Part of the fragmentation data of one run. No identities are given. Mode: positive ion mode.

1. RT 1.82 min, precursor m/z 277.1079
**tall [50-100%]** 277.105
**medium [15-50%]** 252.967, 266.955
**short [0-15%]** 198.963, 208.931, 212.917, 216.947, 221.930, 234.952, 236.946, 247.925, 249.944, 251.082, 275.107

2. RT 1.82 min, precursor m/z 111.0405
**tall [50-100%]** 79.020, 97.029
**medium [15-50%]** 74.974, 88.021, 109.039

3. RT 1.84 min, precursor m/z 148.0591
**tall [50-100%]** 105.038, 139.053
**medium [15-50%]** 88.957, 115.007, 124.132, 138.994
**short [0-15%]** 130.004

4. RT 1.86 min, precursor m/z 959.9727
**tall [50-100%]** 959.962
**medium [15-50%]** 434.152, 488.534, 532.739, 818.697, 829.706, 863.618, 864.675, 876.754, 880.095, 901.986, 949.985, 957.995
**short [0-15%]** 841.831

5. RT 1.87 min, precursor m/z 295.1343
**tall [50-100%]** 166.088, 295.131
**medium [15-50%]** 86.098, 120.081, 136.069, 186.091, 224.889, 232.085, 239.881, 261.915, 265.910, 266.946, 293.153
**short [0-15%]** 215.896

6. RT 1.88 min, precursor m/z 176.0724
**tall [50-100%]** 176.071
**medium [15-50%]** 154.056
**short [0-15%]** 88.934, 100.994, 106.990, 120.961, 125.002, 128.955, 132.045, 156.962, 157.978, 158.004, 158.972, 166.848

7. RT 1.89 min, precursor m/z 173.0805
**tall [50-100%]** 173.078
**short [0-15%]** 102.970, 124.977, 125.058, 133.981, 142.980, 144.960, 156.975, 159.840, 163.963, 171.022

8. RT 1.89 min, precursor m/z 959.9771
**tall [50-100%]** 959.967
**medium [15-50%]** 354.333, 467.940, 694.728, 711.924, 809.594, 813.990, 858.651, 905.612, 915.666, 957.982
**short [0-15%]** 390.396, 785.796, 943.610

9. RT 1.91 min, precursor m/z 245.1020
**tall [50-100%]** 245.099
**medium [15-50%]** 227.020, 231.948
**short [0-15%]** 130.048, 139.040, 165.034, 190.986, 217.039, 227.164, 228.937, 232.942, 243.179

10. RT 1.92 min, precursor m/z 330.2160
**tall [50-100%]** 312.928, 313.187
**medium [15-50%]** 133.088, 145.087, 263.882, 272.747, 276.904, 290.898, 294.923, 299.905
**short [0-15%]** 103.043, 258.891, 314.193, 326.398

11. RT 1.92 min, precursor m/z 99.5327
**tall [50-100%]** 88.023
**medium [15-50%]** 79.019, 97.027

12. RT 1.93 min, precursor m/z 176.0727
**tall [50-100%]** 176.070
**short [0-15%]** 97.027, 107.051, 109.105, 125.004, 127.007, 128.956, 132.042, 142.991, 145.049, 154.059, 156.961, 158.968, 159.965

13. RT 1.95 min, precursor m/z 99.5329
**tall [50-100%]** 97.029
**medium [15-50%]** 82.019, 87.005, 88.026, 97.008

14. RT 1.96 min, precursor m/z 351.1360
**tall [50-100%]** 351.134
**medium [15-50%]** 159.077, 185.166, 196.919, 236.153, 300.898, 307.113, 332.883, 333.045, 336.047, 349.182
**short [0-15%]** 264.096, 321.890, 330.873

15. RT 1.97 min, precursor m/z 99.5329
**tall [50-100%]** 88.021
**medium [15-50%]** 87.004, 93.019, 97.033

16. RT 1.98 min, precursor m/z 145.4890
**tall [50-100%]** 84.961
**medium [15-50%]** 102.053, 113.034, 122.016, 124.978, 126.991, 128.022, 128.047, 133.978, 138.992, 142.988

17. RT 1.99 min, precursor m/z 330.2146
**tall [50-100%]** 313.186
**medium [15-50%]** 276.908, 294.918, 312.930
**short [0-15%]** 101.061, 107.074, 133.097, 175.936, 195.045, 195.126, 219.135, 224.862, 258.899, 308.938

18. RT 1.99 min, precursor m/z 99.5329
**tall [50-100%]** 88.025, 97.029
**medium [15-50%]** 79.021

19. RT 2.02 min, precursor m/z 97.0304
**tall [50-100%]** 79.000

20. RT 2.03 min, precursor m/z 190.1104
**tall [50-100%]** 144.102
**medium [15-50%]** 162.009, 170.962, 190.109
**short [0-15%]** 84.962, 134.942, 143.992, 144.031, 145.105, 147.047, 152.952, 172.095, 172.967, 181.035

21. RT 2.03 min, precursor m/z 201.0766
**tall [50-100%]** 154.123, 201.074
**short [0-15%]** 95.078, 95.089, 112.114, 140.962, 155.124, 158.983, 166.958, 173.130, 176.983, 182.139, 184.961, 191.149

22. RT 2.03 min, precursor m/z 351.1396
**tall [50-100%]** 351.142
**medium [15-50%]** 309.892, 349.185
**short [0-15%]** 102.061, 174.987, 207.047, 219.058, 266.938, 277.099, 287.093, 320.889, 329.398, 336.886, 345.260

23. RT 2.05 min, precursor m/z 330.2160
**tall [50-100%]** 258.901, 294.915, 312.932
**medium [15-50%]** 86.097, 145.086, 176.072, 195.118, 258.037, 276.906, 283.204, 310.907, 313.186, 314.182, 328.243

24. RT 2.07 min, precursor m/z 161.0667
**tall [50-100%]** 161.065
**medium [15-50%]** 139.052
**short [0-15%]** 84.958, 102.968, 113.042, 117.041, 122.041, 125.985, 126.045, 140.052, 143.998, 145.018, 148.061, 152.059

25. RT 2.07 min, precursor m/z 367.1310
**tall [50-100%]** 321.123
**medium [15-50%]** 277.094
**short [0-15%]** 189.045, 207.054, 233.071, 251.082, 252.084, 278.099, 322.127, 323.123, 367.127

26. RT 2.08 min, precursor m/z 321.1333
**tall [50-100%]** 321.133
**short [0-15%]** 91.053, 101.067, 136.080, 157.080, 223.928, 225.061, 241.944, 261.128, 266.911, 278.916, 295.115, 301.910, 319.142

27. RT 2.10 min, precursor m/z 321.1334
**tall [50-100%]** 321.133
**short [0-15%]** 136.075, 189.051, 196.920, 205.104, 214.928, 241.944, 251.081, 264.880, 272.883, 277.097, 281.898, 290.902, 319.134

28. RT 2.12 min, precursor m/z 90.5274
**tall [50-100%]** 88.025
**medium [15-50%]** 79.021, 90.527

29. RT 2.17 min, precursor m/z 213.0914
**tall [50-100%]** 213.092
**medium [15-50%]** 138.041, 160.055, 182.070
**short [0-15%]** 123.036, 125.978, 134.930, 170.961, 175.027, 183.069, 184.065, 192.966, 194.989, 202.955

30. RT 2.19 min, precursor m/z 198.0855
**tall [50-100%]** 198.084
**medium [15-50%]** 176.071
**short [0-15%]** 154.058, 163.025, 174.984, 175.029, 175.976, 177.070, 178.976, 179.023, 181.041, 188.054, 192.984, 193.043

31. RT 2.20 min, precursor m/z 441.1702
**tall [50-100%]** 395.161
**medium [15-50%]** 396.161
**short [0-15%]** 219.053, 263.082, 264.083, 289.093, 307.110, 310.891, 351.133, 397.161

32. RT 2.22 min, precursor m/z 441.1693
**tall [50-100%]** 395.159
**short [0-15%]** 175.026, 189.044, 219.053, 237.066, 263.084, 307.105, 351.133, 352.136, 396.164

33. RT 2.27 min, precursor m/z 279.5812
**tall [50-100%]** 268.072
**medium [15-50%]** 153.051, 155.919, 185.081, 202.952, 211.958, 214.050, 216.886, 239.948, 245.054, 253.064, 260.914, 268.943, 277.073

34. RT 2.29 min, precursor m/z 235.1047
**tall [50-100%]** 160.057, 182.072, 235.101
**medium [15-50%]** 167.058
**short [0-15%]** 173.933, 178.920, 189.080, 191.059, 194.112, 198.932, 199.945, 216.979, 217.061, 217.996

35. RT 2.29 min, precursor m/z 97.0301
**tall [50-100%]** 78.997

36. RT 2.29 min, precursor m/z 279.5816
**tall [50-100%]** 259.067, 268.073, 269.091, 277.076
**medium [15-50%]** 161.016, 166.931, 183.079, 185.081, 186.087, 219.056, 233.903, 236.946, 251.078, 261.911

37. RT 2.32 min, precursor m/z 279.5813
**tall [50-100%]** 87.046, 159.001, 183.073, 196.981, 211.956, 239.937, 277.025
**medium [15-50%]** 124.991, 133.052, 185.902, 197.103, 209.076, 242.909, 250.930

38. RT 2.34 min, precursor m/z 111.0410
**tall [50-100%]** 83.006, 99.012, 100.033
**medium [15-50%]** 88.029, 97.029, 101.994
**short [0-15%]** 104.943

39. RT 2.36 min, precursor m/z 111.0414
**tall [50-100%]** 90.525
**medium [15-50%]** 88.023, 97.031
**short [0-15%]** 92.433, 99.535, 100.305

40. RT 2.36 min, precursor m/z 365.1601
**tall [50-100%]** 363.163, 365.163
**medium [15-50%]** 160.099, 175.130, 222.888, 276.083, 290.012, 303.086, 322.910, 333.716, 345.228, 347.188, 358.674, 363.116

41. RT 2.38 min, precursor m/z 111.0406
**tall [50-100%]** 88.024, 97.030, 100.028
**medium [15-50%]** 79.018, 89.940

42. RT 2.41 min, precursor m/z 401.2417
**tall [50-100%]** 401.237
**medium [15-50%]** 86.096, 133.085, 177.115
**short [0-15%]** 99.043, 145.079, 185.162, 192.065, 219.103, 251.148, 254.078, 267.083, 295.171, 362.857

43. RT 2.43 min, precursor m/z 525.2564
**tall [50-100%]** 525.252
**medium [15-50%]** 430.497, 431.150
**short [0-15%]** 230.043, 391.159, 393.206, 408.972, 419.716, 427.189, 450.117, 456.200, 486.696, 492.828, 518.505

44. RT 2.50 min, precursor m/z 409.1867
**tall [50-100%]** 407.191, 409.185
**medium [15-50%]** 292.901, 309.911, 314.158, 332.864, 344.982, 349.870, 350.880, 352.865, 368.080, 371.896, 381.368, 388.894

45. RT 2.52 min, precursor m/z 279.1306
**tall [50-100%]** 279.129
**medium [15-50%]** 86.097, 204.082, 226.099
**short [0-15%]** 160.058, 166.087, 167.067, 182.071, 211.097, 230.936, 231.056, 237.065, 257.112, 269.923

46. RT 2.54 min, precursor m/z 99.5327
**tall [50-100%]** 79.018, 88.024, 97.031
**medium [15-50%]** 81.000
**short [0-15%]** 90.890

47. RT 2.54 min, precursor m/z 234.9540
**tall [50-100%]** 234.953
**medium [15-50%]** 198.930, 216.940, 219.054
**short [0-15%]** 120.978, 134.939, 189.086, 191.064, 191.940, 200.922, 202.946, 205.041, 209.064, 217.935

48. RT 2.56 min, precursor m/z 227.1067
**tall [50-100%]** 227.104
**medium [15-50%]** 205.092
**short [0-15%]** 139.050, 145.017, 161.065, 177.108, 181.038, 183.079, 184.063, 189.046, 196.085, 207.054

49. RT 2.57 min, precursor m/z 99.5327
**tall [50-100%]** 88.025, 90.528
**medium [15-50%]** 79.017

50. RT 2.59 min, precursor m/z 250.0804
**tall [50-100%]** 191.106, 250.077
**medium [15-50%]** 107.059, 143.038, 156.892, 176.936, 193.059, 212.925, 219.016, 222.942, 230.934, 232.928, 234.955, 242.096

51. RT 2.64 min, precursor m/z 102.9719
**tall [50-100%]** 84.959
**short [0-15%]** 97.568, 99.532

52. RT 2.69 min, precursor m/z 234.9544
**tall [50-100%]** 234.951
**short [0-15%]** 144.037, 156.941, 157.925, 169.037, 198.925, 203.911, 205.094, 207.056, 209.071, 211.953, 216.950, 219.058, 225.075

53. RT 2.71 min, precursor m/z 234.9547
**tall [50-100%]** 207.050
**medium [15-50%]** 115.997, 123.043, 163.026, 175.932, 190.061, 191.057, 198.927, 209.073, 216.941, 217.079, 217.106, 219.099, 225.072

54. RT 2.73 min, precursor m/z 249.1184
**tall [50-100%]** 249.115
**short [0-15%]** 130.046, 196.084, 200.943, 205.091, 206.094, 212.967, 213.924, 214.939, 218.099, 222.939, 230.931, 232.928, 239.934

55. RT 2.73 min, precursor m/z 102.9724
**tall [50-100%]** 84.962, 102.972
**medium [15-50%]** 79.016, 79.060, 85.965, 88.022

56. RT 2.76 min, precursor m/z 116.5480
**tall [50-100%]** 114.044
**medium [15-50%]** 97.997, 106.042
**short [0-15%]** 87.927

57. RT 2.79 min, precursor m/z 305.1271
**tall [50-100%]** 282.119
**medium [15-50%]** 189.043, 233.069, 251.082, 277.095
**short [0-15%]** 184.105, 208.054, 233.038, 239.131, 252.083, 253.088, 269.915, 283.122, 284.899

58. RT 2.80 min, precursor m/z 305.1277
**tall [50-100%]** 282.121
**medium [15-50%]** 251.076, 277.094, 283.125
**short [0-15%]** 147.082, 181.051, 189.045, 209.066, 222.918, 231.892, 233.072, 264.052, 264.922, 282.216

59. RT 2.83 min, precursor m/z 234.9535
**tall [50-100%]** 234.957
**medium [15-50%]** 145.022, 163.023, 168.083, 173.013, 189.041, 191.056, 193.944, 198.926, 207.061, 209.060, 216.941, 224.936, 230.922

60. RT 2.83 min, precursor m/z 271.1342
**tall [50-100%]** 234.951, 252.962, 271.132
**medium [15-50%]** 157.046, 189.041, 190.916, 198.927, 200.787, 209.957, 216.948, 230.930, 239.953, 242.902, 253.963

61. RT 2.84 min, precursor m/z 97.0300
**tall [50-100%]** 78.999
**medium [15-50%]** 88.438

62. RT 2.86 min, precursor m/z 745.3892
**tall [50-100%]** 745.383
**short [0-15%]** 392.830, 434.113, 491.672, 563.856, 575.220, 598.648, 614.220, 616.544, 619.168, 681.849, 710.238, 728.357, 742.070

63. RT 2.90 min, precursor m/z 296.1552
**tall [50-100%]** 296.154
**short [0-15%]** 189.044, 201.055, 207.066, 224.159, 232.076, 239.097, 249.114, 265.069, 267.919, 277.067, 287.074, 294.120, 294.211

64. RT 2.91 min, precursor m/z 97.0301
**tall [50-100%]** 78.996, 88.023
**short [0-15%]** 75.679

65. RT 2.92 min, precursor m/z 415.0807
**tall [50-100%]** 415.078
**medium [15-50%]** 400.052, 402.052
**short [0-15%]** 327.034, 355.030, 356.008, 373.049, 374.058, 382.014, 383.043, 384.040, 385.028, 387.035, 401.052

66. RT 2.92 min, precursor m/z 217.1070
**tall [50-100%]** 217.104
**medium [15-50%]** 157.087
**short [0-15%]** 84.960, 99.043, 150.992, 180.944, 191.056, 198.957, 199.927, 205.073, 205.979, 207.050, 209.069

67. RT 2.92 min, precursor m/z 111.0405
**tall [50-100%]** 88.023
**medium [15-50%]** 100.029
**short [0-15%]** 97.935, 99.011, 101.018

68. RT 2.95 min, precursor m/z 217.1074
**tall [50-100%]** 217.104
**short [0-15%]** 84.963, 149.042, 151.027, 157.082, 185.918, 191.061, 194.982, 195.065, 209.074, 215.092

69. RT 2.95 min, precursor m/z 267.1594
**tall [50-100%]** 267.157
**short [0-15%]** 86.097, 148.988, 193.083, 194.914, 199.080, 212.919, 230.890, 230.938, 232.928, 239.157, 249.082, 249.144, 258.086

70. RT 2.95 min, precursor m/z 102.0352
**tall [50-100%]** 84.962
**medium [15-50%]** 79.022, 88.024
**short [0-15%]** 97.035, 100.032

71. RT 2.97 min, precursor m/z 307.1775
**tall [50-100%]** 305.158
**medium [15-50%]** 89.062, 221.135, 276.921, 283.172
**short [0-15%]** 144.077, 188.101, 211.122, 218.103, 231.029, 251.908, 253.032, 261.022, 284.190

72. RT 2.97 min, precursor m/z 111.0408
**tall [50-100%]** 99.529
**medium [15-50%]** 90.523, 95.060, 98.511, 100.034
**short [0-15%]** 90.599, 91.257

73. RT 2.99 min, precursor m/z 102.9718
**tall [50-100%]** 84.961
**medium [15-50%]** 79.019, 100.034
**short [0-15%]** 102.970

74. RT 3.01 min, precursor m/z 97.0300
**tall [50-100%]** 78.999, 97.029

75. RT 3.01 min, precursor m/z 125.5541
**tall [50-100%]** 84.961, 88.954, 99.021, 106.961, 107.970
**medium [15-50%]** 99.004, 120.981

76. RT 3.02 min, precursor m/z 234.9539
**tall [50-100%]** 234.951
**medium [15-50%]** 198.928, 216.937
**short [0-15%]** 171.039, 175.934, 189.037, 193.950, 195.920, 198.047, 207.051, 209.070, 212.973, 214.086, 219.050

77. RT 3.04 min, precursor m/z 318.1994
**tall [50-100%]** 89.062, 133.086, 177.119, 283.171, 297.098
**medium [15-50%]** 135.104, 146.101, 167.071, 195.046, 206.059, 223.075, 232.928, 241.942, 297.895

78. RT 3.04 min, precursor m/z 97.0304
**tall [50-100%]** 79.002, 88.025

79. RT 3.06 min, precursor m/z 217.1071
**tall [50-100%]** 217.105
**short [0-15%]** 97.000, 102.975, 106.034, 153.055, 157.080, 170.146, 177.006, 187.040, 191.056, 194.992, 208.941, 209.067, 215.092

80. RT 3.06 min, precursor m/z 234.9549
**tall [50-100%]** 234.952
**medium [15-50%]** 198.931, 216.939
**short [0-15%]** 171.037, 189.047, 191.060, 201.060, 207.058, 207.096, 209.012, 209.077, 217.058, 219.060, 219.111

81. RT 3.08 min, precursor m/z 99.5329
**tall [50-100%]** 88.025, 99.532

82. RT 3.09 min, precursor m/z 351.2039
**tall [50-100%]** 89.061, 133.086
**medium [15-50%]** 144.076, 166.090, 177.113, 188.101, 221.137, 283.179, 351.200
**short [0-15%]** 90.063, 210.114, 243.120, 327.208, 349.179

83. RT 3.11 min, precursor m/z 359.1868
**tall [50-100%]** 359.184
**medium [15-50%]** 133.085
**short [0-15%]** 89.061, 199.178, 218.104, 227.174, 233.069, 240.114, 245.070, 277.099, 293.142, 310.088, 337.170, 351.203

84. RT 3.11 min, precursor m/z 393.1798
**tall [50-100%]** 370.171
**medium [15-50%]** 189.045, 233.075, 370.675, 370.750
**short [0-15%]** 207.052, 235.079, 251.079, 315.976, 347.140, 359.687, 367.208, 373.384, 383.362

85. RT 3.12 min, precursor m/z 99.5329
**tall [50-100%]** 88.024, 97.028
**medium [15-50%]** 78.996, 79.018
**short [0-15%]** 87.003

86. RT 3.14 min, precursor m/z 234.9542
**tall [50-100%]** 234.952
**medium [15-50%]** 189.038, 195.091, 198.931, 199.925, 201.947, 202.950, 209.069, 211.957, 216.940, 219.055, 219.963
**short [0-15%]** 165.937, 226.104

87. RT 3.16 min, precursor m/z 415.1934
**tall [50-100%]** 392.187
**medium [15-50%]** 251.081, 381.197, 392.689
**short [0-15%]** 189.045, 207.056, 233.070, 259.087, 277.098, 321.121, 348.163, 370.173, 381.703, 393.196

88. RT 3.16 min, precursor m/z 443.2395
**tall [50-100%]** 443.240
**short [0-15%]** 86.099, 173.132, 233.083, 244.908, 245.185, 321.166, 339.853, 379.821, 400.170, 412.122, 440.746, 441.168, 441.230

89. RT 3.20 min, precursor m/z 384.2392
**tall [50-100%]** 89.060, 133.086, 177.113
**medium [15-50%]** 221.140
**short [0-15%]** 102.069, 134.091, 146.094, 155.102, 164.104, 175.098, 199.126, 239.148, 243.151, 283.176

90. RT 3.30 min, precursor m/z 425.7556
**tall [50-100%]** 89.061, 133.086, 177.113
**medium [15-50%]** 221.141
**short [0-15%]** 87.043, 107.070, 131.071, 134.090, 155.099, 195.123, 199.128, 243.150, 283.176, 327.205

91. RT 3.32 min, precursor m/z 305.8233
**tall [50-100%]** 305.819
**medium [15-50%]** 233.072
**short [0-15%]** 161.060, 174.078, 189.044, 196.086, 207.054, 234.078, 240.111, 251.080, 262.128, 277.096, 284.137, 303.110

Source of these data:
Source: Homo sapiens
MS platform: maXis
Material: facial skin swab
Clinical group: healthy
Method: C18 reverse phase, ESI positive, maXis
Extract: ethanol-water 1:1
Study: Shiseido skin samples
Accession: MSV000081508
